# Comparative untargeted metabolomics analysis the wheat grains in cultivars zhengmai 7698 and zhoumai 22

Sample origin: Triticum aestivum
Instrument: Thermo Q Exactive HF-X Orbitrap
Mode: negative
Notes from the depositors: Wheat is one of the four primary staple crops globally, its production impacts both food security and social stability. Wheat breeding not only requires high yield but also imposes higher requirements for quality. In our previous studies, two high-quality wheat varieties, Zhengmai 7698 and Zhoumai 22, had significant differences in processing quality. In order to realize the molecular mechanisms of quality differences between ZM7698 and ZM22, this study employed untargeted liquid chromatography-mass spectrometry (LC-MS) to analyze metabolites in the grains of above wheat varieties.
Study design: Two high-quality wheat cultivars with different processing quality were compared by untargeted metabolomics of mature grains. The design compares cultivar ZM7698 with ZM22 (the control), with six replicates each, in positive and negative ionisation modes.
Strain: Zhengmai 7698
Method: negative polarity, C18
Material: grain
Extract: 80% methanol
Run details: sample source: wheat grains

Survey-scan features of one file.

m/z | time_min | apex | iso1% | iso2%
423.2909 | 10.47 | 1.7e6 | 39 | -
1003.0960 | 10.47 | 1.1e6 | - | -
459.2131 | 10.48 | 8.0e6 | 21 | -
423.3096 | 10.48 | 3.3e6 | 23 | 104
874.4835 | 10.48 | 1.8e6 | 41 | -
527.2010 | 10.49 | 1.9e6 | 25 | -
918.4706 | 10.49 | 1.7e6 | 46 | -
389.3063 | 10.51 | 8.0e6 | 31 | -
321.2106 | 10.51 | 3.7e6 | 21 | -
391.3229 | 10.51 | 1.5e6 | 30 | -
860.8480 | 10.52 | 5.8e6 | - | -
928.8355 | 10.52 | 3.1e6 | 21 | -
718.8561 | 10.52 | 2.0e6 | - | -
826.8546 | 10.52 | 1.6e6 | - | -
758.8671 | 10.52 | 1.5e6 | - | -
459.3275 | 10.52 | 1.4e6 | - | -
653.5010 | 10.52 | 1.3e6 | 44 | -
894.8417 | 10.52 | 1.2e6 | - | -
808.5110 | 10.53 | 3.2e6 | 45 | 18
714.8446 | 10.53 | 1.6e6 | - | -
690.8800 | 10.53 | 1.5e6 | - | -
786.8433 | 10.53 | 1.4e6 | 34 | -
876.4980 | 10.53 | 1.4e6 | 51 | -
782.8322 | 10.53 | 1.1e6 | - | -
149.0086 | 10.54 | 8.1e6 | - | -
166.0396 | 10.54 | 1.3e6 | - | -
1064.8103 | 10.54 | 1.1e6 | - | -
313.0787 | 10.55 | 2.1e6 | 20 | -
459.3481 | 10.55 | 1.6e6 | - | -
741.5273 | 10.56 | 8.3e6 | 34 | 11
359.1534 | 10.56 | 1.6e6 | - | -
443.2475 | 10.57 | 6.2e6 | 34 | 11
508.3407 | 10.57 | 5.4e6 | 30 | -
325.2748 | 10.57 | 5.0e6 | 21 | -
541.2702 | 10.57 | 2.7e6 | 36 | -
961.1232 | 10.57 | 2.2e6 | 28 | -
112.9869 | 10.57 | 2.1e6 | - | -
636.3501 | 10.57 | 1.4e6 | 43 | -
893.1363 | 10.58 | 2.8e6 | 33 | -
963.6271 | 10.58 | 2.2e6 | - | -
758.1645 | 10.58 | 2.0e6 | - | -
393.2623 | 10.58 | 1.5e6 | 27 | -
917.6217 | 10.58 | 1.4e6 | - | -
417.3739 | 10.58 | 1.0e6 | 28 | -
825.1489 | 10.59 | 5.2e6 | 32 | -
479.1942 | 10.59 | 1.5e6 | - | -
381.1740 | 10.59 | 1.5e6 | 31 | -
740.5679 | 10.60 | 3.6e6 | 50 | 12
712.4930 | 10.61 | 8.1e6 | 43 | -
757.1613 | 10.61 | 6.2e6 | - | -
395.3530 | 10.61 | 5.7e6 | 27 | -
653.4743 | 10.61 | 5.5e6 | 47 | 11
721.4621 | 10.61 | 5.5e6 | 38 | -
789.4494 | 10.61 | 4.9e6 | 42 | 12
327.2541 | 10.61 | 4.0e6 | 20 | -
411.2066 | 10.61 | 3.6e6 | 25 | -
857.4367 | 10.61 | 3.6e6 | 39 | 11
925.4244 | 10.61 | 2.9e6 | 44 | 15
993.4113 | 10.61 | 2.0e6 | 53 | -
1061.3987 | 10.61 | 2.0e6 | 51 | -
112.9815 | 10.61 | 1.9e6 | - | -
780.4815 | 10.61 | 1.9e6 | - | -
563.3356 | 10.61 | 1.4e6 | - | -
547.1820 | 10.61 | 1.3e6 | - | -
1025.6998 | 10.61 | 1.1e6 | 58 | -
615.1690 | 10.62 | 1.4e6 | - | -
339.2078 | 10.62 | 1.3e6 | - | -
964.6303 | 10.62 | 1.3e6 | 48 | -
786.5737 | 10.62 | 1.2e6 | 46 | -
764.5243 | 10.64 | 3.2e6 | 40 | -
1029.1105 | 10.64 | 1.1e6 | 40 | -
892.5331 | 10.65 | 1.8e6 | 58 | -
407.2478 | 10.65 | 1.4e6 | - | -
639.5576 | 10.68 | 3.0e6 | 37 | -
687.5057 | 10.68 | 1.7e6 | 41 | -
371.2956 | 10.69 | 6.3e6 | 27 | -
341.3062 | 10.69 | 1.8e6 | 26 | -
283.2644 | 10.70 | 4.2e6 | 19 | -
337.2362 | 10.70 | 1.1e6 | - | -
457.2265 | 10.70 | 1.0e6 | - | -
393.2779 | 10.71 | 4.7e6 | 24 | 32
773.5886 | 10.71 | 3.0e6 | 58 | 16
575.4110 | 10.71 | 2.6e6 | 38 | 13
339.2905 | 10.71 | 2.0e6 | 24 | -
253.2172 | 10.71 | 1.5e6 | - | -
661.4694 | 10.72 | 3.4e6 | 44 | 13
762.5745 | 10.72 | 3.3e6 | - | -
763.5781 | 10.75 | 1.6e6 | - | -
367.3218 | 10.76 | 1.0e6 | - | -
313.2751 | 10.77 | 3.7e6 | 21 | -
623.4534 | 10.77 | 3.5e6 | 38 | 9
913.5854 | 10.77 | 1.2e6 | 72 | -
594.3783 | 10.78 | 2.4e6 | 39 | -
622.5056 | 10.78 | 1.6e6 | 43 | -
534.3567 | 10.78 | 1.3e6 | - | -
576.5000 | 10.79 | 2.2e6 | 41 | -
629.3851 | 10.79 | 1.3e6 | 45 | -
791.5324 | 10.82 | 3.5e6 | 45 | 14
915.6003 | 10.82 | 1.5e6 | 60 | 21
248.9544 | 10.82 | 1.2e6 | - | -
473.2110 | 10.84 | 1.3e6 | - | -
745.1616 | 10.84 | 1.0e6 | - | -
269.2487 | 10.85 | 5.1e6 | 19 | -
351.3270 | 10.85 | 1.8e6 | 29 | -
541.1989 | 10.85 | 1.5e6 | - | -
677.1732 | 10.85 | 1.1e6 | - | -
405.2236 | 10.85 | 1.0e6 | - | -
337.2362 | 10.86 | 4.1e6 | 22 | -
609.1868 | 10.86 | 1.2e6 | - | -
851.5295 | 10.86 | 1.2e6 | 60 | -
307.2643 | 10.87 | 3.5e6 | 20 | -
593.4795 | 10.87 | 1.8e6 | 38 | -
375.2515 | 10.87 | 1.4e6 | - | -
374.9066 | 10.88 | 3.5e6 | - | -
444.8911 | 10.88 | 1.0e6 | - | -
181.9757 | 10.88 | 1.0e6 | - | -
419.3530 | 10.89 | 2.3e6 | 41 | -
1063.6523 | 10.89 | 2.0e6 | 55 | 21
669.4538 | 10.90 | 1.1e6 | - | -
426.9233 | 10.91 | 1.8e6 | - | -
442.8940 | 10.92 | 3.5e6 | - | -
1132.7974 | 10.92 | 1.2e6 | - | -
113.9251 | 10.92 | 1.1e6 | - | -
825.5762 | 10.93 | 6.5e6 | 58 | 15
700.4927 | 10.93 | 4.7e6 | 51 | 11
411.3843 | 10.93 | 4.3e6 | 29 | -
457.4052 | 10.93 | 3.6e6 | 30 | -
646.8569 | 10.93 | 2.9e6 | - | -
116.9197 | 10.93 | 2.6e6 | - | -
630.8862 | 10.93 | 1.9e6 | - | -
479.3563 | 10.93 | 1.9e6 | 38 | -
814.6058 | 10.93 | 1.8e6 | 45 | -
962.8291 | 10.93 | 1.4e6 | - | -
1183.9326 | 10.93 | 1.1e6 | - | -
360.9743 | 10.93 | 1.1e6 | - | -
768.6000 | 10.94 | 5.9e6 | 49 | 14
928.8356 | 10.94 | 5.1e6 | 17 | 9
417.2411 | 10.94 | 4.7e6 | 22 | -
578.8691 | 10.94 | 3.8e6 | - | -
505.4265 | 10.94 | 3.7e6 | 39 | -
996.8229 | 10.94 | 3.4e6 | - | -
758.8668 | 10.94 | 3.2e6 | - | -
974.7223 | 10.94 | 3.0e6 | 67 | 23
690.8794 | 10.94 | 2.8e6 | 19 | -
826.8546 | 10.94 | 2.7e6 | 18 | -
503.2833 | 10.94 | 2.7e6 | 27 | -
894.8420 | 10.94 | 2.6e6 | - | -
1064.8102 | 10.94 | 2.4e6 | 25 | -
454.9271 | 10.94 | 2.2e6 | - | -
562.8987 | 10.94 | 2.1e6 | - | -
698.8734 | 10.94 | 1.8e6 | - | -
622.8918 | 10.94 | 1.7e6 | - | -
782.8318 | 10.94 | 1.5e6 | - | -
221.6252 | 10.94 | 1.2e6 | - | -
766.8604 | 10.94 | 1.2e6 | - | -
759.3684 | 10.94 | 1.2e6 | - | -
1030.8169 | 10.94 | 1.1e6 | - | -
725.3751 | 10.94 | 1.0e6 | - | -
753.8509 | 10.94 | 1.0e6 | - | -
468.8969 | 10.94 | 1.0e6 | - | -
132.9224 | 10.95 | 6.1e6 | - | -
121.0283 | 10.95 | 5.5e6 | - | -
510.8815 | 10.95 | 3.8e6 | 10 | 33
730.5034 | 10.95 | 2.0e6 | 37 | -
471.3447 | 10.95 | 1.6e6 | - | -
376.9032 | 10.95 | 1.2e6 | - | -
863.7859 | 10.95 | 1.2e6 | 62 | -
1282.4064 | 10.95 | 1.2e6 | - | -
716.8425 | 10.95 | 1.1e6 | - | -
672.8592 | 10.95 | 1.1e6 | - | -
238.9315 | 10.95 | 2.5e6 | - | -
131.9433 | 10.95 | 2.0e6 | - | -
494.9110 | 10.95 | 1.8e6 | 18 | -
308.9159 | 10.95 | 1.7e6 | - | -
433.3318 | 10.95 | 1.4e6 | - | -
453.9263 | 10.96 | 5.0e6 | - | -
623.4532 | 10.96 | 2.3e6 | 39 | -
714.8444 | 10.96 | 2.0e6 | - | -
403.2166 | 10.96 | 1.5e6 | - | -
443.3161 | 10.96 | 1.4e6 | - | -
604.8717 | 10.96 | 1.1e6 | - | -
648.8544 | 10.96 | 1.1e6 | - | -
797.5424 | 10.96 | 1.0e6 | 62 | -
113.9878 | 10.97 | 2.0e6 | - | -
696.6151 | 10.97 | 1.2e6 | 50 | -
700.5363 | 10.97 | 1.1e6 | 37 | -
605.4062 | 10.98 | 5.1e6 | 40 | 8
248.9544 | 10.99 | 1.2e6 | - | -
874.4834 | 11.00 | 6.0e6 | 56 | 17
1078.4451 | 11.00 | 2.2e6 | 64 | 21
1146.4325 | 11.00 | 1.7e6 | 46 | 21
580.8663 | 11.00 | 1.3e6 | - | -
121.0283 | 11.01 | 4.9e6 | - | -
942.4705 | 11.01 | 4.9e6 | 52 | 16
1214.4188 | 11.01 | 1.4e6 | 46 | -
1010.4580 | 11.02 | 3.1e6 | 62 | 18
165.0547 | 11.02 | 1.8e6 | - | -
489.2777 | 11.04 | 4.5e6 | 29 | -
841.6608 | 11.04 | 2.1e6 | - | -
283.1104 | 11.04 | 1.9e6 | 20 | -
